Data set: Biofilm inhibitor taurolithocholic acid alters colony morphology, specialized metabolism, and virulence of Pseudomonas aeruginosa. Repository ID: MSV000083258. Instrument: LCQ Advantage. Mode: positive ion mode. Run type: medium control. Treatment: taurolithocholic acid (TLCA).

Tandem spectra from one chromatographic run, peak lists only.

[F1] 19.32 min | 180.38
94.79	19
104.85	17
106.64	11
109.90	33
120.14	41
120.84	9
122.62	19
134.81	74
152.52	49
161.97	17
162.85	100
163.70	26
166.59	14

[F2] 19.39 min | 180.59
95.42	12
120.65	11
122.48	5
134.51	37
139.02	10
145.27	34
147.74	39
161.49	21
162.79	100
163.99	16
166.87	14

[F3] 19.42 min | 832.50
354.87	31
404.81	42
502.91	60
539.80	27
570.09	30
684.85	26
730.56	27
752.15	18
766.37	100
774.42	16
785.53	17
803.31	16
830.40	35
832.21	62

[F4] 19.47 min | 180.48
95.97	26
111.04	12
119.94	10
120.89	14
133.63	20
136.62	23
138.98	7
148.62	22
151.81	16
152.60	14
162.83	100
166.39	6
169.57	6
180.10	23

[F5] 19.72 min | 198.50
81.79	12
96.85	16
113.82	36
114.66	12
135.86	18
138.94	16
166.04	24
166.68	100
169.89	57
170.74	17
179.49	55
180.80	35
182.93	23
196.98	10

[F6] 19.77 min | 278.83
119.01	8
148.83	27
163.01	9
166.63	43
204.56	100
222.49	15
234.04	21
235.00	9
260.89	11
264.75	10
268.69	6
272.17	7
277.01	17
278.82	13

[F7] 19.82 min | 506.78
323.94	27
327.48	41
366.00	24
375.35	25
379.93	42
386.70	35
404.83	32
443.10	100
445.58	34
457.02	29
476.35	79
487.95	38
494.75	34
507.10	24

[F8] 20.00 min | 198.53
84.75	18
108.70	11
112.82	9
122.84	11
137.95	6
138.80	6
166.52	100
168.85	17
170.16	6
170.86	11
179.79	6
180.84	31
184.29	18
198.14	72

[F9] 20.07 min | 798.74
491.15	100
582.91	28
610.08	37
658.71	64
664.26	71
671.10	57
671.94	80
672.59	39
734.90	37
743.35	44
744.40	61
752.71	54
762.88	36
780.93	89

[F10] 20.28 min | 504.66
178.57	39
198.17	60
279.52	46
366.21	44
382.82	52
391.21	76
411.69	78
424.89	57
447.57	98
448.22	42
457.82	70
472.33	100
490.74	63
502.84	93

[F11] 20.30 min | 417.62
250.90	18
281.04	32
281.82	19
335.87	33
351.29	43
361.25	22
373.81	64
378.93	37
388.43	50
398.66	51
400.71	32
402.34	34
409.36	100
418.00	27

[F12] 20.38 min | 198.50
111.02	5
122.78	13
138.65	17
161.72	17
162.86	38
165.52	20
166.63	100
169.92	8
179.78	21
180.96	43
183.89	16
189.71	26
193.57	10
